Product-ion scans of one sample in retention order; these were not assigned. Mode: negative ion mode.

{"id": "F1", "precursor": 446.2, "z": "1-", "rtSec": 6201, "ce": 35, "productMz": [177.1,201.2,202.1,235.0,261.3,272.3,277.4,286.2,301.4,312.3,327.2,328.6,336.5,343.3,345.3,347.2,356.7,373.7,375.3,376.5,387.3,389.1,390.3,400.0,401.4,402.3,403.3,407.5,408.6,409.4,410.2,417.2,427.5,428.4,429.2,431.3], "intensity": [0.115,0.126,0.164,0.085,0.134,0.393,0.274,0.124,0.206,0.275,0.121,0.158,0.278,0.115,0.459,0.121,0.205,0.087,0.086,0.299,0.264,0.325,0.136,0.293,0.485,1.000,0.485,0.163,0.306,0.169,0.602,0.361,0.691,0.471,0.238,0.970]}

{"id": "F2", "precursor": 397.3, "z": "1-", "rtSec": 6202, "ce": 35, "productMz": [198.1,206.2,225.0,249.4,251.3,293.6,312.3,315.0,325.4,326.2,327.4,329.2,335.5,337.4,339.2,343.3,351.4,353.2,361.2,379.3,380.1], "intensity": [0.042,0.038,0.020,0.057,0.024,0.051,0.032,0.028,1.000,0.020,0.022,0.047,0.100,0.060,0.212,0.671,0.108,0.213,0.061,0.378,0.023]}

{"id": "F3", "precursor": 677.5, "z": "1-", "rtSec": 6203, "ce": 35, "productMz": [212.9,255.1,269.1,307.1,311.2,325.3,329.2,349.5,365.1,381.6,421.6,488.6,511.3,537.8,552.4,560.2,563.8,574.4,581.7,589.5,591.6,593.1,613.1,615.6,616.3,618.3,619.6,621.2,623.5,631.8,632.6,633.8,635.3,641.3,647.7,659.7], "intensity": [0.052,0.056,0.046,0.049,0.183,0.034,0.028,0.033,0.040,0.031,0.060,0.030,0.056,0.041,0.031,0.049,0.100,0.091,0.040,0.059,0.065,0.122,0.212,0.417,0.068,0.037,0.072,0.174,0.087,0.173,0.182,0.094,0.077,0.588,0.038,1.000]}

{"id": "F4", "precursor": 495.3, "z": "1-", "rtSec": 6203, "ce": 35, "productMz": [226.8,243.0,251.3,269.1,308.4,341.5,367.3,397.4,405.7,414.7,423.2,427.4,431.1,433.6,434.5,437.5,441.3,443.1,449.5,450.4,451.0,451.6,459.4,464.7,475.3,476.5,477.4,478.7,479.6,493.6,495.3], "intensity": [0.037,0.060,0.021,0.023,0.027,0.026,0.026,0.054,0.028,0.025,0.030,0.038,0.624,0.094,0.026,0.023,0.049,0.022,0.109,0.089,0.051,0.087,0.118,0.027,0.068,0.109,1.000,0.353,0.117,0.040,0.107]}

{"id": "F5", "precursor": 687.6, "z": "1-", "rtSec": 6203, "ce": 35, "productMz": [339.2,496.2,641.7,651.1,687.4], "intensity": [0.047,0.022,1.000,0.021,0.026]}

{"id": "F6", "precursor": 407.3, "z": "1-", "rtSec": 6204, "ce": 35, "productMz": [389.3,390.3], "intensity": [0.697,1.000]}

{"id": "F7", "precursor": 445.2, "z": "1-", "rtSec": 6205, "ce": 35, "productMz": [148.7,183.1,199.3,227.2,233.4,251.4,265.4,279.2,288.4,290.6,297.4,323.3,335.2,336.0,339.3,345.6,353.5,354.3,355.2,365.3,381.1,385.4,388.2,389.3,391.4,399.2,400.5,401.5,406.4,407.5,408.4,409.8,417.5,426.5,427.4,441.5], "intensity": [0.066,0.113,0.068,0.162,0.077,0.089,0.062,0.091,0.068,0.090,0.062,0.136,0.099,0.115,0.258,0.090,0.081,0.188,0.069,0.072,1.000,0.113,0.485,0.614,0.341,0.241,0.239,0.322,0.090,0.881,0.154,0.315,0.231,0.328,0.687,0.116]}

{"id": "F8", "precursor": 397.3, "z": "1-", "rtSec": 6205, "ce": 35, "productMz": [141.1,253.4,321.2,325.4,327.4,329.4,335.2,339.3,343.4,351.3,352.0,353.4,361.5,367.5,379.4], "intensity": [0.034,0.022,0.022,1.000,0.026,0.029,0.110,0.169,0.926,0.050,0.030,0.078,0.059,0.028,0.209]}

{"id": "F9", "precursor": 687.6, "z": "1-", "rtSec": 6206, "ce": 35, "productMz": [433.2,465.7,489.4,641.7,643.3,669.4], "intensity": [0.026,0.031,0.027,1.000,0.031,0.051]}

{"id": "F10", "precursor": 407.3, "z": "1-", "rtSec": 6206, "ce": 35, "productMz": [389.3,390.3], "intensity": [1.000,0.973]}

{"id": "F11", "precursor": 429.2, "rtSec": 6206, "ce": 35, "productMz": [129.3,143.0,143.9,159.0,162.9,175.7,177.0,179.1,221.1,224.2,231.1,242.9,279.4,313.3,316.4,323.3,325.2,327.3,331.1,339.2,341.3,343.2,355.4,357.6,358.3,369.2,371.2,372.3,382.9,385.1,387.3,393.4,396.4,411.3,412.6,414.4], "intensity": [0.077,0.112,0.121,0.235,0.079,0.063,0.208,0.115,0.070,0.068,0.086,0.088,0.077,0.068,0.056,0.096,0.108,0.136,0.057,0.786,0.532,0.125,0.231,0.238,0.065,0.124,0.613,0.697,0.086,0.069,0.111,0.142,0.125,1.000,0.109,0.184]}

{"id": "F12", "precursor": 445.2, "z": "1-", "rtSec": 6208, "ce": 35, "productMz": [144.0,149.3,178.8,192.8,200.3,256.3,259.1,265.4,299.1,313.3,329.3,334.6,335.4,336.3,337.3,339.3,353.5,354.3,355.4,356.4,372.5,381.2,388.7,389.5,390.4,391.9,399.3,400.5,401.4,407.6,408.3,409.1,416.5,426.1,427.5,439.2], "intensity": [0.109,0.194,0.129,0.095,0.180,0.095,0.107,0.104,0.117,0.088,0.173,0.183,0.206,0.077,0.241,0.178,0.500,0.238,0.418,0.110,0.224,1.000,0.414,0.352,0.111,0.083,0.088,0.350,0.386,0.967,0.549,0.231,0.609,0.379,0.256,0.174]}

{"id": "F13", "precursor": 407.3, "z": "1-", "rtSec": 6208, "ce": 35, "productMz": [389.3,390.4], "intensity": [0.667,1.000]}

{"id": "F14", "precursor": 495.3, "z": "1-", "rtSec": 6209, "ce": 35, "productMz": [173.0,195.0,207.2,223.3,226.9,241.0,242.9,273.3,284.8,311.3,339.3,346.5,391.6,397.5,407.3,408.3,415.7,421.6,431.1,433.6,435.4,437.1,437.7,439.6,443.4,449.4,451.2,453.5,457.9,459.4,476.3,477.5,478.5,479.5,480.5,495.6], "intensity": [0.033,0.035,0.035,0.038,0.024,0.144,0.113,0.035,0.051,0.063,0.026,0.028,0.024,0.092,0.051,0.027,0.029,0.048,0.822,0.239,0.045,0.052,0.040,0.034,0.087,0.187,0.215,0.031,0.038,0.165,0.220,1.000,0.281,0.224,0.068,0.047]}

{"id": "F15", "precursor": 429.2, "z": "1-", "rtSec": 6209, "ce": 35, "productMz": [134.9,143.8,147.1,159.9,160.8,176.9,179.0,211.3,250.4,257.0,260.1,261.3,265.3,297.5,299.4,313.2,325.4,327.2,339.3,340.0,341.3,343.6,357.4,361.2,367.6,369.3,371.0,372.2,385.3,387.5,389.5,393.4,401.3,410.3,411.3,413.6], "intensity": [0.075,0.098,0.037,0.065,0.106,0.063,0.136,0.070,0.077,0.053,0.063,0.039,0.168,0.044,0.047,0.089,0.091,0.043,0.754,0.049,0.921,0.200,0.232,0.044,0.035,0.093,0.295,0.153,0.203,0.141,0.100,0.211,0.216,0.070,1.000,0.156]}

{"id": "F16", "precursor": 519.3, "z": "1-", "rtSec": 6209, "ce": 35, "productMz": [265.0,266.1,463.5,465.4,475.4,476.4,477.4,501.5,502.4,503.4,504.4], "intensity": [0.223,0.033,0.059,0.172,0.352,0.154,0.030,1.000,0.462,0.483,0.187]}

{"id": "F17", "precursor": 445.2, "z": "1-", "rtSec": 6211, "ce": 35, "productMz": [196.6,206.0,227.4,233.2,247.2,257.2,262.3,289.0,295.1,313.4,316.8,329.3,331.1,339.4,341.6,353.4,355.3,359.3,378.0,381.1,383.5,385.3,387.5,388.4,389.2,390.3,391.3,398.2,399.3,401.3,407.3,408.5,409.2,413.1,426.1,427.2], "intensity": [0.115,0.207,0.141,0.228,0.092,0.111,0.113,0.129,0.201,0.114,0.270,0.251,0.431,0.150,0.126,0.502,0.217,0.130,0.210,1.000,0.200,0.094,0.131,0.244,0.465,0.140,0.128,0.153,0.257,0.617,0.808,0.286,0.517,0.224,0.284,0.413]}

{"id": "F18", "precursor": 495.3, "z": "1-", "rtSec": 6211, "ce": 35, "productMz": [180.0,224.9,226.7,241.0,241.8,243.1,281.2,299.4,329.2,343.1,363.4,397.5,405.2,424.5,426.4,427.0,431.2,433.7,434.9,437.5,440.9,449.2,450.7,451.7,457.2,459.3,465.5,467.4,476.9,477.5,478.6,479.4,480.3,492.5,493.5,495.4], "intensity": [0.072,0.092,0.025,0.022,0.028,0.038,0.022,0.032,0.028,0.022,0.063,0.065,0.071,0.082,0.041,0.028,0.526,0.051,0.028,0.047,0.030,0.092,0.114,0.094,0.034,0.107,0.027,0.027,0.499,1.000,0.179,0.259,0.128,0.024,0.038,0.083]}

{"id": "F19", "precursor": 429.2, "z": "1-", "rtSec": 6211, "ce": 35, "productMz": [159.0,160.9,161.9,169.2,179.0,199.1,229.0,263.5,281.5,295.4,325.3,327.3,337.5,339.4,341.3,343.3,355.4,357.4,359.4,361.3,367.1,369.3,371.3,372.1,373.0,383.3,385.7,387.7,393.3,396.1,409.5,411.2,412.1,413.2,414.2,429.6], "intensity": [0.074,0.034,0.052,0.130,0.041,0.030,0.032,0.074,0.043,0.039,0.063,0.036,0.037,0.673,0.661,0.061,0.060,0.205,0.029,0.060,0.064,0.083,0.136,0.150,0.030,0.098,0.033,0.048,0.076,0.060,0.028,1.000,0.049,0.055,0.253,0.031]}

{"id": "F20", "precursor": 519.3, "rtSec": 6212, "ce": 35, "productMz": [265.1,266.2,463.4,465.4,475.4,476.4,477.5,501.4,502.4,503.4,504.5], "intensity": [0.173,0.029,0.067,0.174,0.426,0.148,0.038,1.000,0.405,0.457,0.245]}

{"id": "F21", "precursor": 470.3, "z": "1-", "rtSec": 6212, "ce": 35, "productMz": [214.8,233.1,259.0,263.3,299.2,301.0,369.3,376.4,381.6,386.3,390.7,406.2,407.6,408.7,411.7,412.4,416.2,423.2,424.5,426.2,433.4,441.2,442.3,451.3,452.3,453.5,455.3,456.3,467.4], "intensity": [0.051,0.024,0.095,0.024,0.051,0.026,0.032,0.031,0.061,0.078,0.039,0.034,0.090,0.023,0.047,0.033,0.040,0.071,0.037,0.878,0.020,0.051,0.038,1.000,0.865,0.231,0.421,0.048,0.024]}

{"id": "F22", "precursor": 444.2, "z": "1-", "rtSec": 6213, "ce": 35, "productMz": [135.2,178.0,186.8,191.1,210.0,254.2,259.5,270.1,281.5,284.2,287.7,301.0,330.5,336.3,337.1,338.2,340.3,352.4,362.1,370.2,381.2,387.5,388.4,389.3,390.5,399.2,400.1,401.0,407.5,408.5,414.0,415.4,425.2,426.3,427.2,429.2], "intensity": [0.130,0.119,0.062,0.147,0.099,0.117,0.122,0.107,0.081,0.212,0.274,0.067,0.139,0.109,0.099,0.144,0.084,0.093,0.165,0.075,0.055,1.000,0.510,0.530,0.069,0.269,0.426,0.089,0.428,0.475,0.194,0.088,0.060,0.685,0.274,0.132]}

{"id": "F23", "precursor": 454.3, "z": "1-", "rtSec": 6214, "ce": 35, "productMz": [407.3,408.4,435.2,436.1], "intensity": [0.681,1.000,0.068,0.046]}

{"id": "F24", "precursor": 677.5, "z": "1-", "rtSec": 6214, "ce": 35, "productMz": [253.0,304.1,315.1,322.3,378.3,390.2,425.0,428.5,478.1,483.4,517.4,563.5,564.7,566.1,578.4,579.7,590.6,595.4,601.6,603.7,615.7,616.8,617.6,619.0,632.3,633.6,634.8,650.9,658.0,659.9,660.8,661.6], "intensity": [0.083,0.129,0.062,0.060,0.050,0.112,0.149,0.047,0.135,0.109,0.066,0.178,0.344,0.030,0.072,0.065,0.067,0.099,0.031,0.040,1.000,0.739,0.553,0.126,0.431,0.038,0.221,0.047,0.155,0.750,0.549,0.134]}

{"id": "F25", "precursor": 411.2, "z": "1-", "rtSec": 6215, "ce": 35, "productMz": [141.0,180.9,281.3,325.0,326.4,331.1,339.3,347.2,349.3,351.4,356.2,357.2,365.3,367.2,375.2,381.4,390.3,392.3,393.4], "intensity": [0.021,0.027,0.143,0.046,0.030,0.020,0.562,0.033,0.049,0.060,0.036,0.135,0.048,0.092,0.047,0.041,0.098,1.000,0.735]}

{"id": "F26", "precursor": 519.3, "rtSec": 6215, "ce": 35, "productMz": [265.1,266.2,463.5,465.4,475.3,476.5,477.6,501.5,502.5,503.4,504.6], "intensity": [0.123,0.031,0.070,0.122,0.335,0.107,0.027,1.000,0.388,0.342,0.139]}

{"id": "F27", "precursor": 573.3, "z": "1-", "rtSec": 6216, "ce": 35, "productMz": [519.5], "intensity": [1.000]}

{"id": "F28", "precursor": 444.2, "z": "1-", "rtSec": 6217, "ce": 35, "productMz": [177.0,184.3,213.2,281.2,287.5,295.4,314.3,325.4,329.4,331.3,334.5,336.1,338.3,345.4,353.4,354.8,356.3,357.4,358.3,370.2,385.4,387.4,388.6,389.4,399.4,400.3,401.5,407.4,408.4,416.2,417.4,425.3,426.8,428.4,429.5,439.2], "intensity": [0.185,0.134,0.112,0.184,0.163,0.172,0.195,0.081,0.153,0.118,0.088,0.082,0.221,0.240,0.373,0.099,0.121,0.097,0.141,0.147,0.099,0.734,0.849,0.619,0.483,0.198,0.120,0.952,0.896,0.254,0.180,1.000,0.223,0.179,0.276,0.182]}

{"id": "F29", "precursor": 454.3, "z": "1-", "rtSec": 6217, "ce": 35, "productMz": [407.3,408.4,435.2,436.2], "intensity": [0.797,1.000,0.060,0.055]}

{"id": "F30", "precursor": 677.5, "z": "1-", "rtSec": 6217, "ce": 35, "productMz": [270.3,293.3,301.5,368.5,396.6,476.4,496.4,504.4,507.3,521.2,531.2,534.8,536.2,563.6,579.5,588.5,589.7,594.3,604.6,610.1,611.2,615.9,616.8,618.5,620.4,626.5,631.9,632.6,634.7,637.6,641.9,649.8,659.7,660.3,660.9,661.8], "intensity": [0.025,0.076,0.048,0.035,0.030,0.058,0.057,0.047,0.058,0.033,0.104,0.068,0.038,0.087,0.033,0.033,0.101,0.109,0.051,0.202,0.030,1.000,0.525,0.213,0.061,0.082,0.217,0.092,0.045,0.044,0.058,0.068,0.173,0.204,0.262,0.077]}

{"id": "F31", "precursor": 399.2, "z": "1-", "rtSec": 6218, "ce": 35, "productMz": [117.0,148.2,149.2,151.2,152.9,200.7,251.4,253.4,263.4,271.3,281.1,287.0,297.5,307.5,309.1,311.0,313.4,325.4,327.5,330.0,337.2,339.2,341.2,343.4,345.3,353.5,354.9,355.6,363.3,365.3,369.2,371.3,372.6,381.2,381.8], "intensity": [0.056,0.026,0.039,0.077,0.035,0.040,0.064,0.037,0.126,0.085,0.051,0.025,0.116,0.085,0.133,0.050,0.360,0.784,0.364,0.033,0.399,0.088,0.209,1.000,0.543,0.346,0.089,0.168,0.106,0.027,0.035,0.168,0.025,0.654,0.143]}

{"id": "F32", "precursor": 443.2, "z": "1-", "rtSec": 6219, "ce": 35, "productMz": [177.3,213.1,221.3,229.1,247.3,255.4,259.3,277.1,313.5,321.3,323.9,335.6,337.3,341.1,351.3,353.4,355.3,375.3,379.1,383.3,384.7,385.3,387.4,388.5,389.4,397.2,398.3,399.3,400.4,402.3,405.3,406.2,407.3,415.6,424.6,425.4], "intensity": [0.126,0.070,0.089,0.055,0.061,0.117,0.068,0.051,0.089,0.066,0.072,0.103,0.210,0.100,0.180,0.721,0.069,0.076,0.050,0.060,0.050,0.071,1.000,0.074,0.181,0.066,0.180,0.355,0.051,0.123,0.050,0.071,0.891,0.124,0.370,0.446]}

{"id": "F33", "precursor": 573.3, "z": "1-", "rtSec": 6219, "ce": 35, "productMz": [519.5,555.6], "intensity": [1.000,0.034]}

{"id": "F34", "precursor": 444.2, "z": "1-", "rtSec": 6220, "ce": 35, "productMz": [135.1,179.1,185.1,198.2,201.1,208.1,212.1,237.4,238.4,247.1,255.6,277.4,336.3,337.4,339.0,351.2,351.9,353.4,354.4,357.3,379.0,385.1,387.4,388.5,389.3,390.4,398.7,399.5,400.4,401.5,407.3,408.5,415.4,425.3,426.5,429.5], "intensity": [0.088,0.049,0.053,0.109,0.088,0.067,0.049,0.061,0.062,0.059,0.128,0.048,0.081,0.055,0.146,0.109,0.076,0.100,0.273,0.108,0.102,0.121,1.000,0.307,0.629,0.112,0.103,0.280,0.351,0.107,0.280,0.186,0.074,0.281,0.125,0.083]}

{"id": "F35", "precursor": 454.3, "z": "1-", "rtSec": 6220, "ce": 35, "productMz": [407.4,408.4,435.0,436.0], "intensity": [0.693,1.000,0.059,0.038]}

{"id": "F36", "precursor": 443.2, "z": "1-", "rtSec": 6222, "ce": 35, "productMz": [187.1,211.2,213.2,229.4,243.4,245.2,253.4,277.3,279.0,285.5,292.7,295.3,321.1,335.3,337.3,339.1,348.5,353.3,355.4,363.6,370.2,372.1,385.4,387.4,388.4,389.2,390.8,391.5,397.5,399.2,399.9,405.6,407.4,415.4,424.5,425.4], "intensity": [0.063,0.089,0.067,0.065,0.052,0.068,0.108,0.061,0.097,0.056,0.088,0.057,0.052,0.067,0.180,0.125,0.101,0.583,0.303,0.083,0.071,0.128,0.102,0.708,0.061,0.184,0.138,0.059,0.197,0.231,0.092,0.066,1.000,0.052,0.366,0.388]}

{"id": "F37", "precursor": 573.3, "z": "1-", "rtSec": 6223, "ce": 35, "productMz": [519.5,555.6], "intensity": [1.000,0.030]}

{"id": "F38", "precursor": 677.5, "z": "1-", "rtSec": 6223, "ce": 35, "productMz": [272.6,325.2,356.9,374.1,383.2,446.1,452.9,473.3,516.4,525.0,548.7,564.6,588.7,590.0,593.4,594.0,597.3,598.5,606.3,614.1,615.3,615.9,616.6,618.5,619.7,620.8,632.9,634.6,635.3,637.0,641.7,643.2,648.2,650.7,659.7,660.5], "intensity": [0.085,0.175,0.070,0.061,0.076,0.161,0.085,0.103,0.061,0.056,0.112,0.158,0.072,0.057,0.066,0.071,0.297,0.170,0.262,0.182,0.376,1.000,0.324,0.158,0.122,0.106,0.173,0.410,0.042,0.069,0.369,0.063,0.096,0.193,0.694,0.842]}

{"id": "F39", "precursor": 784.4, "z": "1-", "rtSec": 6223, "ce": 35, "productMz": [454.2,748.5], "intensity": [1.000,0.214]}

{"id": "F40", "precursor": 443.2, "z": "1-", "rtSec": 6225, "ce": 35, "productMz": [171.2,172.5,201.1,207.1,222.1,235.1,240.8,243.1,249.1,253.2,256.4,277.4,302.0,311.3,330.8,335.4,337.0,339.2,341.4,343.3,344.4,353.4,357.1,369.4,383.5,387.3,388.9,395.4,397.0,399.4,406.3,407.4,411.6,415.4,424.5,425.4], "intensity": [0.145,0.086,0.066,0.139,0.083,0.083,0.078,0.107,0.087,0.192,0.072,0.191,0.103,0.148,0.109,0.267,0.101,0.317,0.154,0.088,0.087,0.582,0.128,0.071,0.079,0.986,0.336,0.074,0.090,0.199,0.100,1.000,0.108,0.141,0.208,0.467]}

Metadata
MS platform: LTQ-FT (Thermo Fisher Scientific)
Sample: blank or medium control
Study: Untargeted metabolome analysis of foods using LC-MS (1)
